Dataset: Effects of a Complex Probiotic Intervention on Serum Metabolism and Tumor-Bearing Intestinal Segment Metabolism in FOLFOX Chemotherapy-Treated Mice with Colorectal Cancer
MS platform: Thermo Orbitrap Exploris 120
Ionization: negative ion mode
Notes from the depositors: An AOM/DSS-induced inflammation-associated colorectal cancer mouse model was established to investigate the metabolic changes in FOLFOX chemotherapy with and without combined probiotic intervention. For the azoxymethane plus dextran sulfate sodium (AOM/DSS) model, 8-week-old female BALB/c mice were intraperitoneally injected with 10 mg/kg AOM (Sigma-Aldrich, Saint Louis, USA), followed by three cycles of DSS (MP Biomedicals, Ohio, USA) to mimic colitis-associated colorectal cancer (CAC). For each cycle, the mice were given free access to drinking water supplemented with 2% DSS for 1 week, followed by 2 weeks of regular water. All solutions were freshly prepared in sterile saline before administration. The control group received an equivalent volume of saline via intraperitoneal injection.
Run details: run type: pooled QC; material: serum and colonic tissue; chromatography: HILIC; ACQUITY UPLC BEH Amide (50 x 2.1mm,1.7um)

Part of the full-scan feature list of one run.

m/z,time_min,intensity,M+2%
491.122,2.90,2.2e5,-
181.000,2.90,2.2e5,-
166.028,2.90,2.1e5,-
396.004,2.90,2.1e5,-
99.008,2.90,2.0e5,-
554.156,2.90,1.8e5,-
934.026,2.90,1.8e5,-
338.011,2.90,1.7e5,-
307.045,2.90,1.1e5,-
648.041,2.90,1.1e5,-
331.011,2.90,1.0e5,-
245.059,2.90,9.3e4,-
173.081,2.90,8.3e4,-
271.227,2.90,5.9e4,-
80.965,2.90,5.7e4,-
212.034,2.90,5.5e4,-
163.060,2.90,4.7e4,-
85.029,2.91,1.5e6,-
87.008,2.91,1.3e6,-
181.028,2.91,1.3e6,-
95.013,2.91,1.2e6,-
286.977,2.91,9.8e5,-
125.024,2.91,7.9e5,-
281.995,2.91,7.1e5,-
125.004,2.91,7.1e5,-
103.040,2.91,4.8e5,-
73.029,2.91,4.7e5,-
211.038,2.91,4.6e5,-
82.029,2.91,4.6e5,-
83.013,2.91,4.4e5,-
484.132,2.91,3.7e5,-
558.985,2.91,3.3e5,-
417.998,2.91,2.9e5,-
433.973,2.91,2.7e5,-
103.003,2.91,2.6e5,-
97.029,2.91,2.4e5,-
115.040,2.91,2.3e5,-
225.060,2.91,2.0e5,-
75.008,2.91,2.0e5,-
155.045,2.91,1.7e5,-
227.128,2.91,1.7e5,-
116.928,2.91,1.6e5,-
428.991,2.91,1.5e5,-
266.018,2.91,1.4e5,-
99.045,2.91,1.2e5,-
210.016,2.91,1.1e5,-
464.107,2.91,1.0e5,-
642.090,2.91,1.0e5,-
288.973,2.91,1.0e5,-
349.123,2.91,9.9e4,-
163.024,2.91,9.5e4,-
463.326,2.91,8.0e4,-
435.295,2.91,7.8e4,-
188.056,2.91,6.8e4,-
165.040,2.91,6.3e4,-
299.185,2.91,5.8e4,-
128.035,2.92,1.1e6,-
359.118,2.92,1.0e6,-
326.108,2.92,8.7e5,-
546.170,2.92,8.2e5,-
206.010,2.92,7.2e5,-
139.026,2.92,6.1e5,-
221.066,2.92,6.1e5,-
218.032,2.92,6.1e5,-
217.036,2.92,3.6e5,-
191.019,2.92,3.4e5,-
116.035,2.92,3.3e5,-
226.082,2.92,3.2e5,-
105.019,2.92,3.2e5,-
172.061,2.92,2.2e5,-
363.998,2.92,2.1e5,-
268.066,2.92,2.1e5,-
173.056,2.92,2.0e5,-
255.071,2.92,2.0e5,-
205.052,2.92,1.8e5,-
221.983,2.92,1.7e5,-
215.018,2.92,1.6e5,-
309.063,2.92,1.6e5,-
295.227,2.92,1.5e5,-
88.004,2.92,1.5e5,-
202.071,2.92,1.3e5,-
122.975,2.92,1.3e5,-
185.056,2.92,1.1e5,-
311.295,2.92,7.7e4,-
91.776,2.92,5.6e4,-
102.019,2.92,4.9e4,-
374.990,2.92,4.1e4,-
326.144,2.93,2.2e5,-
299.005,2.93,1.8e5,-
283.028,2.93,1.5e5,-
304.150,2.93,1.2e5,-
329.027,2.93,1.2e5,-
199.010,2.93,1.1e5,-
202.025,2.93,1.1e5,-
381.007,2.93,9.8e4,-
192.033,2.93,7.7e4,-
329.247,2.93,6.8e4,-
158.045,2.93,6.5e4,-
142.014,2.93,5.9e4,-
345.001,2.93,4.5e4,-
208.984,2.94,6.7e5,-
119.975,2.94,2.3e5,-
261.027,2.94,2.3e5,-
302.071,2.94,1.8e5,-
427.125,2.94,1.4e5,-
224.958,2.94,1.1e5,-
301.201,2.94,1.0e5,-
291.026,2.94,8.1e4,-
514.100,2.94,6.2e4,-
248.972,2.94,5.0e4,-
199.170,2.94,4.3e4,-
90.009,2.94,3.8e4,-
199.133,2.94,3.5e4,-
219.006,2.94,3.3e4,-
275.031,2.96,6.4e5,-
210.037,2.96,3.2e5,-
102.056,2.96,2.5e5,-
286.023,2.96,2.5e5,-
407.129,2.96,2.3e5,-
245.113,2.96,2.1e5,-
323.134,2.96,1.7e5,-
314.064,2.96,1.6e5,-
229.007,2.96,1.2e5,-
365.088,2.96,1.1e5,-
216.062,2.96,8.7e4,-
398.122,2.96,8.4e4,-
331.082,2.96,7.4e4,-
402.088,2.96,5.7e4,-
426.127,2.96,4.2e4,-
136.862,2.96,4.0e4,-
236.970,2.96,3.6e4,-
112.988,2.96,3.4e4,-
220.178,2.96,3.4e4,-
341.082,2.97,1.5e6,-
274.060,2.97,3.3e5,-
325.087,2.97,3.1e5,-
217.082,2.97,1.5e5,-
305.247,2.97,1.4e5,-
204.087,2.97,9.1e4,-
258.082,2.97,9.0e4,-
145.061,2.97,5.7e4,-
293.068,2.97,5.5e4,-
162.982,2.97,5.1e4,-
117.068,2.97,4.7e4,-
330.030,2.97,3.8e4,-
643.087,2.97,3.1e4,-
278.220,2.97,2.8e4,-
199.037,2.98,1.2e6,-
125.900,2.98,8.2e4,-
285.270,2.98,6.1e4,-
335.078,2.98,6.0e4,-
736.915,2.99,2.6e5,-
162.939,2.99,2.6e5,-
766.925,2.99,2.6e5,-
307.083,2.99,1.7e5,-
765.917,2.99,1.7e5,-
735.907,2.99,1.6e5,-
180.066,3.00,7.7e5,-
255.071,3.00,7.0e5,-
277.073,3.00,4.7e5,-
328.106,3.00,4.0e5,-
769.949,3.00,2.2e5,-
135.029,3.00,2.1e5,-
154.036,3.00,1.1e5,-
263.058,3.00,7.9e4,-
572.858,3.00,7.2e4,-
172.957,3.00,4.4e4,-
278.087,3.01,1.5e6,-
271.105,3.01,1.3e6,-
528.277,3.01,8.9e5,-
260.077,3.01,5.1e5,-
177.040,3.01,3.6e5,-
217.022,3.01,3.5e5,-
278.043,3.01,2.5e5,-
223.081,3.01,2.4e5,-
188.082,3.01,2.2e5,-
189.066,3.01,2.0e5,-
244.082,3.01,1.4e5,-
237.061,3.01,9.0e4,-
281.087,3.01,8.1e4,-
137.024,3.01,7.2e4,-
264.108,3.01,6.5e4,-
156.052,3.01,5.3e4,-
216.077,3.01,4.0e4,-
253.092,3.03,7.4e5,-
244.058,3.03,6.6e5,-
71.014,3.03,6.0e5,-
87.008,3.03,4.6e5,-
313.113,3.03,3.1e5,-
648.848,3.03,2.4e5,70
238.092,3.03,2.3e5,-
198.074,3.03,2.2e5,-
249.025,3.03,2.1e5,-
218.021,3.03,1.9e5,-
179.038,3.03,1.7e5,-
550.875,3.03,1.5e5,68
235.120,3.03,1.3e5,-
221.983,3.03,1.2e5,-
99.008,3.03,1.2e5,-
494.955,3.03,1.0e5,-
199.001,3.03,9.5e4,-
140.035,3.03,9.1e4,-
267.089,3.03,9.0e4,-
277.032,3.03,8.8e4,-
465.968,3.03,8.6e4,-
209.066,3.03,7.8e4,-
824.722,3.03,7.3e4,-
435.029,3.03,6.9e4,-
207.050,3.03,6.8e4,-
203.093,3.03,6.6e4,-
768.811,3.03,6.4e4,-
563.944,3.03,6.2e4,-
145.098,3.03,5.8e4,-
148.040,3.03,5.6e4,-
215.014,3.03,5.6e4,-
327.056,3.03,5.4e4,-
149.944,3.03,5.4e4,-
367.991,3.03,5.3e4,-
378.240,3.03,5.0e4,-
512.930,3.03,4.3e4,-
509.862,3.03,3.7e4,-
95.025,3.03,3.7e4,-
506.887,3.04,1.8e6,40
686.808,3.04,1.5e6,48
310.933,3.04,1.5e6,20
187.001,3.04,1.4e6,9
588.832,3.04,1.1e6,44
407.986,3.04,1.1e6,-
784.785,3.04,1.0e6,57
744.850,3.04,8.9e5,-
392.879,3.04,8.6e5,33
410.001,3.04,8.4e5,24
507.978,3.04,7.4e5,28
603.939,3.04,6.6e5,-
604.863,3.04,6.5e5,-
246.020,3.04,6.1e5,-
142.975,3.04,5.9e5,-
434.946,3.04,4.9e5,-
114.980,3.04,4.9e5,-
336.970,3.04,4.4e5,-
882.762,3.04,4.3e5,-
159.965,3.04,4.2e5,-
226.048,3.04,3.9e5,-
128.071,3.04,3.7e5,-
884.756,3.04,3.6e5,-
532.923,3.04,3.1e5,-
454.917,3.04,3.0e5,-
312.024,3.04,2.9e5,-
701.915,3.04,2.9e5,-
606.862,3.04,2.7e5,-
980.739,3.04,2.6e5,-
605.956,3.04,2.6e5,-
552.897,3.04,2.5e5,-
337.053,3.04,2.4e5,-
314.979,3.04,2.3e5,-
228.063,3.04,2.3e5,-
982.729,3.04,2.2e5,-
412.955,3.04,2.2e5,-
409.984,3.04,2.2e5,-
436.905,3.04,2.1e5,-
510.932,3.04,2.0e5,-
353.208,3.04,2.0e5,-
238.993,3.04,1.9e5,-
137.996,3.04,1.8e5,-
690.809,3.04,1.8e5,-
630.900,3.04,1.7e5,-
356.939,3.04,1.7e5,-
338.928,3.04,1.7e5,-
411.090,3.04,1.5e5,-
452.900,3.04,1.5e5,-
391.151,3.04,1.5e5,-
607.956,3.04,1.4e5,-
741.850,3.04,1.4e5,-
381.240,3.04,1.3e5,-
453.895,3.04,1.3e5,-
840.752,3.04,1.3e5,-
561.929,3.04,1.2e5,-
379.224,3.04,1.2e5,-
377.209,3.04,1.1e5,-
608.909,3.04,1.1e5,-
201.016,3.04,1.1e5,-
97.977,3.04,1.1e5,-
510.883,3.04,1.0e5,-
436.945,3.04,1.0e5,-
441.973,3.04,9.5e4,-
132.946,3.04,9.5e4,-
737.786,3.04,9.3e4,-
262.048,3.04,8.3e4,-
171.006,3.04,8.2e4,-
243.074,3.04,7.6e4,-
842.751,3.04,7.4e4,-
171.027,3.04,7.4e4,-
160.992,3.04,7.4e4,-
1022.667,3.04,7.3e4,-
396.978,3.04,7.1e4,-
210.962,3.04,7.0e4,-
365.975,3.04,6.8e4,-
287.051,3.04,6.3e4,-
854.738,3.04,5.8e4,-
144.973,3.04,5.2e4,-
248.017,3.04,5.2e4,-
206.066,3.04,4.6e4,-
116.978,3.04,4.2e4,-
505.962,3.05,1.0e6,-
294.902,3.05,6.5e5,23
490.855,3.05,5.8e5,38
242.043,3.05,4.3e5,-
267.074,3.05,4.2e5,-
119.016,3.05,3.7e5,-
310.009,3.05,3.2e5,-
158.969,3.05,2.8e5,-
215.007,3.05,2.5e5,-
714.895,3.05,2.4e5,-
684.884,3.05,2.3e5,-
196.058,3.05,2.0e5,-
480.931,3.05,1.8e5,-
212.956,3.05,1.7e5,-
147.946,3.05,1.4e5,-
742.774,3.05,1.4e5,-
463.952,3.05,1.3e5,-
644.798,3.05,1.3e5,-
221.154,3.05,1.2e5,-
301.062,3.05,1.1e5,-
172.985,3.05,1.0e5,-
265.074,3.05,1.0e5,-
886.737,3.05,9.3e4,-
670.835,3.05,8.9e4,-
839.827,3.05,8.4e4,-
159.029,3.05,8.4e4,-
490.913,3.05,7.9e4,-
338.967,3.05,6.2e4,-
826.715,3.05,6.1e4,-
110.024,3.05,6.0e4,-
281.255,3.05,5.1e4,-
196.994,3.05,4.7e4,-
144.066,3.05,4.4e4,-
122.024,3.05,4.2e4,-
101.026,3.05,3.9e4,-
113.035,3.05,3.6e4,-
294.118,3.06,7.8e5,-
217.011,3.06,2.0e5,-
262.092,3.06,1.7e5,-
352.212,3.06,1.4e5,-
546.822,3.06,9.5e4,-
197.092,3.06,8.4e4,-
235.083,3.06,8.3e4,-
154.061,3.06,7.6e4,-
299.001,3.06,7.5e4,-
202.938,3.06,6.4e4,-
643.874,3.06,6.1e4,-
447.921,3.06,5.9e4,-
103.956,3.06,5.6e4,-
689.783,3.06,5.1e4,-
545.897,3.06,4.9e4,-
415.306,3.06,3.9e4,-
922.698,3.06,3.9e4,-
283.067,3.07,6.2e5,-
189.975,3.07,1.3e5,-
363.073,3.07,1.3e5,-
299.098,3.07,7.0e4,-
726.744,3.07,5.9e4,-
352.866,3.07,5.5e4,-
350.868,3.08,1.7e5,-
154.036,3.08,9.0e4,-
367.104,3.08,8.6e4,-
252.892,3.08,8.0e4,-
277.073,3.08,7.9e4,-
628.767,3.08,6.2e4,-
450.844,3.08,4.9e4,-
115.003,3.08,4.1e4,-
690.785,3.08,3.8e4,-
177.030,3.08,2.8e4,-
394.858,3.08,2.6e4,-
139.026,3.08,2.4e4,-
187.072,3.09,7.3e5,-
116.035,3.09,5.2e5,-
123.902,3.09,1.4e5,-
448.845,3.09,1.3e5,-
432.814,3.09,7.4e4,-
125.900,3.09,6.1e4,-
530.791,3.09,5.9e4,-
133.014,3.09,5.7e4,-
117.954,3.09,5.7e4,-
548.821,3.09,4.7e4,-
191.019,3.09,4.6e4,-
493.831,3.09,4.4e4,-
133.050,3.09,4.4e4,-
336.835,3.09,3.7e4,-
630.768,3.09,3.2e4,-
492.834,3.09,2.5e4,-
242.176,3.09,2.4e4,-
126.905,3.09,2.2e4,-
297.279,3.09,2.2e4,-
236.860,3.11,1.5e5,-
334.837,3.11,1.2e5,-
296.098,3.11,7.9e4,-
216.987,3.11,5.9e4,-
158.045,3.11,5.7e4,-
103.003,3.11,5.6e4,-
134.865,3.11,3.8e4,-
